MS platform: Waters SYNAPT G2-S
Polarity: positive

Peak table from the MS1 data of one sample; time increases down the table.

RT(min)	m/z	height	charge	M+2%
24.18	154.084	4.0e2	-	-
24.22	948.275	7.4e2	1	44
24.22	873.252	5.5e2	-	-
24.29	341.013	4.2e2	-	-
24.30	688.194	5.3e2	-	-
24.30	522.589	4.3e2	-	-
24.32	752.233	6.4e2	-	-
24.33	542.560	6.2e2	-	-
24.33	985.257	4.7e2	1	-
24.33	346.304	4.4e2	-	-
24.33	335.331	6.5e2	-	-
24.36	332.299	4.3e2	-	-
24.37	281.045	6.9e2	-	-
24.37	269.093	6.1e2	-	-
24.37	949.264	3.9e2	1	-
24.38	1132.305	5.5e2	-	-
24.38	332.963	5.0e2	-	-
24.41	1059.274	4.4e2	-	-
24.41	332.905	4.1e2	-	-
24.45	398.662	4.0e2	-	-
24.49	149.023	6.4e2	-	-
24.53	280.092	5.5e2	-	-
24.53	836.234	4.6e2	-	-
24.54	571.587	4.1e2	-	-
24.54	542.555	4.0e2	-	-
24.55	348.318	6.0e2	-	-
24.55	488.501	5.2e2	-	-
24.55	949.268	4.9e2	-	-
24.55	515.227	4.3e2	-	-
24.56	1057.261	5.1e2	-	-
24.60	332.945	4.4e2	-	-
24.60	429.081	5.0e2	-	-
24.61	240.229	7.7e2	-	-
24.61	762.213	7.1e2	1	-
24.61	324.732	4.4e2	-	-
24.68	366.401	4.1e2	-	-
24.71	281.046	7.5e2	-	-
24.72	985.259	4.7e2	-	-
24.72	1057.264	6.7e2	-	-
24.72	948.266	5.4e2	-	-
24.72	1059.273	4.7e2	-	-
24.72	1128.313	4.2e2	-	-
24.73	910.252	6.1e2	-	-
24.73	551.629	5.5e2	-	-
24.77	910.231	6.0e2	-	-
24.77	613.173	8.0e2	-	-
24.77	240.229	6.0e2	-	-
24.79	613.163	5.3e2	-	-
24.79	182.077	4.2e2	-	-
24.81	873.250	5.7e2	-	-
24.83	332.896	4.4e2	-	-
24.84	910.238	8.2e2	-	-
24.90	984.267	5.2e2	-	-
24.93	194.114	5.3e2	-	-
24.93	551.628	4.6e2	-	-
24.94	332.958	5.0e2	-	-
24.94	873.253	4.3e2	-	-
24.95	429.079	6.2e2	-	-
